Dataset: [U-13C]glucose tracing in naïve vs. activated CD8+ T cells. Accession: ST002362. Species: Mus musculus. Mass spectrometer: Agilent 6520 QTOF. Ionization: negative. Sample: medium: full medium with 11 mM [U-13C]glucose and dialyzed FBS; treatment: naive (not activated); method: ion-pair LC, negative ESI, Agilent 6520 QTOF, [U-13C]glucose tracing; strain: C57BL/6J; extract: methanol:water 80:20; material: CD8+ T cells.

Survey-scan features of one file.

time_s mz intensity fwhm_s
111 743.034 1.3e3 2
111 737.034 1.2e3 2
111 779.038 1.2e3 1
111 747.033 1.1e3 2
112 477.345 2.9e3 1
112 252.997 2.9e3 1
112 463.328 2.7e3 1
112 73.029 2.3e3 1
112 494.377 2.0e3 1
112 427.253 1.2e3 1
112 143.034 3.5e3 1
112 142.992 2.2e3 1
112 185.006 1.9e3 2
112 400.183 1.6e3 1
112 121.028 1.6e3 1
112 140.988 1.5e3 1
112 405.249 1.4e3 1
112 441.261 3.2e3 1
112 386.170 2.1e3 1
112 372.154 1.3e3 1
112 133.049 1.1e3 1
112 135.971 2.9e3 1
112 203.001 2.5e3 1
112 211.061 1.1e3 1
113 136.961 2.9e3 1
113 161.046 2.7e3 5
113 363.222 1.7e3 2
113 59.013 3.2e3 2
113 335.193 1.8e3 2
113 305.215 1.3e3 2
113 101.001 3.0e3 1
113 85.029 2.3e3 1
113 175.062 2.1e3 2
114 153.002 2.3e3 1
114 236.098 3.6e3 2
115 285.130 2.8e3 3
115 307.118 1.2e3 4
116 227.985 1.3e3 5
117 69.999 3.1e3 7
118 248.972 1.9e3 2
119 126.904 3.1e3 2
119 242.015 3.4e3 2
119 152.989 1.3e3 2
119 341.183 1.2e3 3
119 327.166 1.2e3 3
119 265.002 1.1e3 8
120 231.000 1.2e3 4
120 202.999 1.8e3 2
120 435.011 1.2e3 3
120 413.008 1.2e3 5
121 305.012 1.1e3 4
121 249.155 2.9e3 3
121 343.007 1.5e3 10
121 345.006 1.1e3 15
121 481.016 1.1e3 19
121 244.998 1.5e3 6
121 144.994 1.5e3 3
121 269.002 1.4e3 9
121 389.013 1.2e3 1
121 329.005 1.1e3 3
122 373.011 1.8e3 4
122 355.012 1.6e3 6
122 273.015 1.5e3 5
122 291.010 1.5e3 2
122 339.008 1.3e3 10
122 337.017 1.2e3 8
122 487.023 1.2e3 6
122 379.012 1.2e3 1
122 359.008 1.1e3 11
122 307.110 1.1e3 3
122 449.015 1.1e3 6
122 241.010 1.6e3 5
122 277.001 1.5e3 3
122 419.019 1.3e3 16
122 265.076 1.3e3 3
122 417.014 1.2e3 11
122 264.999 1.1e3 10
122 369.018 1.1e3 3
122 144.041 3.4e3 1
122 187.049 3.4e3 1
122 290.064 2.7e3 2
122 145.050 2.5e3 2
122 248.980 2.5e3 4
122 209.007 1.9e3 8
122 437.018 1.4e3 11
122 321.010 1.3e3 4
122 173.078 1.2e3 2
122 387.017 1.2e3 6
122 178.052 1.2e3 2
122 295.000 1.1e3 6
122 471.016 1.1e3 10
122 225.005 1.1e3 8
122 327.007 1.1e3 4
122 451.019 1.3e3 19
123 361.004 1.4e3 8
123 469.016 1.1e3 2
123 124.992 2.2e3 2
123 114.991 2.6e3 2
123 357.011 1.5e3 4
123 309.006 1.4e3 10
123 421.980 1.2e3 3
123 180.996 1.2e3 1
123 248.986 1.8e3 2
123 159.065 1.4e3 4
123 307.008 1.3e3 9
123 165.020 1.1e3 1
124 323.011 1.7e3 4
124 333.017 1.1e3 5
124 207.012 3.4e3 2
124 230.055 1.8e3 1
124 177.001 1.5e3 7
124 317.009 1.1e3 2
124 319.006 1.1e3 7
124 185.028 3.3e3 2
124 199.009 2.5e3 2
124 267.009 1.4e3 2
124 373.015 1.3e3 3
124 189.034 1.1e3 1
124 507.021 1.1e3 8
125 194.996 1.5e3 5
125 89.024 1.4e3 3
125 273.018 1.4e3 7
125 375.007 1.1e3 2
125 114.998 3.6e3 1
125 181.011 2.0e3 2
126 188.039 2.3e3 2
126 193.090 1.1e3 3
126 239.061 3.5e3 2
126 144.996 2.0e3 10
126 351.008 1.1e3 1
127 301.124 1.3e3 7
127 361.006 1.3e3 1
127 325.005 1.3e3 12
128 351.013 1.1e3 2
128 379.001 1.1e3 6
128 437.013 1.2e3 6
128 305.010 1.1e3 2
129 339.204 1.5e3 5
129 245.000 1.3e3 6
129 133.049 1.3e3 11
129 421.022 1.1e3 3
129 473.014 1.1e3 19
130 171.012 1.6e3 4
130 289.010 1.2e3 4
130 329.002 1.1e3 6
130 305.015 1.2e3 10
130 131.035 1.6e3 7
130 153.000 1.2e3 3
130 273.017 1.2e3 5
130 297.155 1.1e3 5
130 226.002 1.1e3 4
130 278.992 1.1e3 2
131 223.020 1.4e3 3
131 146.970 1.1e3 3
131 281.101 1.1e3 7
131 413.012 1.2e3 4
131 319.012 1.1e3 1
132 145.000 1.1e3 3
132 114.991 3.1e3 21
133 218.995 1.2e3 8
133 393.011 1.3e3 4
133 321.010 1.1e3 5
133 245.001 1.1e3 4
133 449.021 1.1e3 5
133 423.011 1.4e3 15
133 381.012 1.1e3 6
134 269.004 1.4e3 1
134 369.014 1.2e3 5
134 279.001 1.1e3 4
134 343.007 2.0e3 14
134 311.006 1.2e3 5
134 387.018 1.1e3 3
134 355.015 1.8e3 15
134 305.011 1.1e3 3
134 471.022 1.1e3 2
135 375.011 1.6e3 10
135 437.017 1.4e3 8
135 505.013 1.1e3 2
135 441.011 1.1e3 10
135 457.007 1.1e3 2
135 236.993 1.1e3 7
135 433.017 1.1e3 12
135 367.006 1.1e3 2
135 471.016 1.1e3 7
135 487.018 1.1e3 12
135 489.013 1.1e3 5
135 277.002 1.2e3 11
136 339.008 1.4e3 10
136 264.997 1.3e3 2
136 415.017 1.2e3 5
136 353.009 1.1e3 14
136 369.009 1.2e3 3
136 218.992 1.1e3 4
136 325.002 1.4e3 2
136 411.008 1.3e3 8
136 457.014 1.3e3 3
136 431.018 1.1e3 2
136 373.009 1.6e3 5
137 435.013 1.3e3 7
137 455.013 1.3e3 15
137 469.024 1.3e3 10
137 317.005 1.2e3 8
137 357.009 1.4e3 13
137 301.002 1.3e3 2
137 377.009 1.2e3 8
137 391.007 1.6e3 12
137 439.017 1.4e3 22
137 387.014 1.3e3 3
137 281.000 1.3e3 3
137 216.989 1.2e3 2
138 295.003 1.1e3 5
138 61.988 3.3e3 20
138 419.019 1.4e3 11
138 351.009 1.2e3 10
138 321.006 1.4e3 5
138 355.011 1.8e3 2
138 333.008 1.3e3 8
138 379.006 1.3e3 2
138 397.010 1.2e3 7
139 323.010 1.7e3 10
139 433.020 1.2e3 3
139 170.992 1.3e3 4
139 331.006 1.2e3 3
139 277.003 1.4e3 3
139 431.015 1.1e3 3
139 319.006 1.3e3 3
139 281.001 1.1e3 2
139 223.013 1.1e3 5
140 455.016 1.5e3 4
140 327.005 1.1e3 2
140 489.015 1.1e3 17
140 357.007 1.5e3 8
140 409.008 1.1e3 2
140 451.020 1.4e3 10
140 325.009 1.3e3 3
140 369.011 1.1e3 2
140 325.003 1.3e3 2
140 335.008 1.1e3 10
141 273.018 1.6e3 6
141 459.016 1.1e3 8
141 419.016 1.6e3 8
141 289.007 1.4e3 2
141 194.996 1.3e3 8
141 363.006 1.1e3 3
141 327.001 1.4e3 6
141 399.018 1.1e3 2
141 283.111 1.1e3 3
141 323.010 1.8e3 4
141 439.014 1.3e3 11
141 415.012 1.2e3 4
141 315.004 1.1e3 15
141 347.006 1.1e3 9
141 285.001 1.1e3 2
142 328.999 1.1e3 2
142 236.993 1.1e3 2
142 146.967 2.4e3 17
142 321.010 1.5e3 10
142 385.010 1.3e3 13
142 465.018 1.2e3 21
142 134.894 1.1e3 38
142 447.017 1.1e3 7
142 241.009 2.0e3 19
142 455.009 1.4e3 2
142 457.013 1.3e3 24
142 313.005 1.2e3 9
142 443.008 1.1e3 4
143 449.020 1.3e3 6
143 283.005 1.1e3 5
143 427.014 1.1e3 9
143 341.006 2.2e3 35
143 269.000 1.5e3 8
143 337.012 1.5e3 9
143 413.010 1.4e3 10
143 423.012 1.5e3 10
143 411.005 1.2e3 1
143 381.004 1.1e3 1
143 144.997 1.8e3 10
143 455.015 1.4e3 2
143 295.001 1.2e3 2
144 473.012 1.4e3 14
144 191.007 1.1e3 16
144 467.016 1.1e3 17
144 449.009 1.1e3 2
144 343.007 2.1e3 7
144 305.016 1.4e3 3
144 469.019 1.3e3 20
144 355.013 2.1e3 36
144 435.014 1.4e3 15
144 387.019 1.3e3 9
144 313.003 1.1e3 4
144 267.005 1.1e3 6
144 361.002 2.1e3 22
144 319.003 1.4e3 6
144 471.015 1.4e3 8
144 451.017 1.2e3 6
145 389.007 1.5e3 12
145 263.003 1.2e3 10
145 371.010 1.1e3 15
145 339.008 1.8e3 17
145 453.016 1.5e3 15
145 311.001 1.1e3 3
145 325.006 1.4e3 6
145 425.016 1.1e3 2
145 487.018 1.3e3 10
145 287.004 1.3e3 8
146 373.008 2.1e3 44
146 194.997 1.5e3 2
146 381.009 1.4e3 4
146 349.006 1.3e3 21
146 289.010 1.2e3 5
146 363.013 1.2e3 9
146 445.011 1.2e3 5
146 256.997 1.1e3 5
146 401.016 1.5e3 10
146 294.999 1.4e3 7
146 377.002 1.3e3 2
146 415.020 1.1e3 3
146 273.016 1.6e3 10
146 218.993 1.4e3 11
146 223.015 1.1e3 1
146 367.004 1.1e3 1
146 481.016 1.1e3 9
147 197.965 2.3e3 21
147 403.012 1.3e3 15
147 463.017 1.1e3 7
147 197.809 1.2e3 23
147 399.013 1.2e3 12
147 345.001 1.2e3 5
147 391.005 1.8e3 17
147 281.000 1.4e3 5
147 216.991 1.2e3 4
147 431.010 1.3e3 10
147 253.002 1.1e3 5
147 421.014 1.4e3 23
147 467.016 1.1e3 4
148 443.015 1.2e3 6
148 225.002 1.1e3 9
148 363.005 1.1e3 3
148 301.008 1.3e3 5
148 323.011 2.1e3 8
148 411.004 1.3e3 2
149 449.017 1.2e3 5
150 317.000 1.2e3 3
150 381.004 1.2e3 2
150 409.007 1.2e3 17
150 447.015 1.1e3 12
150 313.007 1.1e3 4
150 519.020 1.1e3 13
150 531.009 1.1e3 7
150 307.005 1.6e3 33
150 305.011 1.5e3 19
150 273.012 1.3e3 3
150 218.995 1.3e3 3
150 236.997 1.1e3 5
150 337.011 1.5e3 3
150 351.006 1.4e3 8
150 453.013 1.3e3 5
150 353.008 1.3e3 11
150 303.008 1.1e3 3
151 415.014 1.3e3 10
151 441.013 1.2e3 6
151 127.003 1.2e3 15
151 473.015 1.1e3 1
151 359.004 1.7e3 9
151 289.009 1.1e3 1
151 311.006 1.1e3 7
151 323.008 2.0e3 2
151 369.007 1.6e3 5
151 439.018 1.1e3 2
151 401.013 1.4e3 2
151 411.009 1.2e3 4
151 313.002 1.1e3 3
152 437.011 1.4e3 2
152 180.988 1.3e3 4
152 230.998 1.1e3 10
152 289.006 1.3e3 2
152 337.017 1.3e3 2
152 377.011 1.3e3 1
152 280.997 1.5e3 3
152 275.002 1.3e3 3
152 283.008 1.2e3 14
152 268.997 1.8e3 5
152 264.998 1.6e3 17
152 419.017 1.5e3 28
152 387.016 1.4e3 20
152 403.015 1.2e3 7
152 483.017 1.1e3 14
153 393.007 1.9e3 39
153 327.001 1.4e3 6
153 473.013 1.3e3 25
153 413.011 1.2e3 13
153 247.001 1.5e3 8
153 395.009 1.3e3 23
153 287.006 1.2e3 7
153 429.006 1.1e3 2
153 234.994 1.3e3 6
153 253.000 1.2e3 3
153 397.010 1.1e3 3
153 231.001 1.7e3 2
153 317.006 1.5e3 14
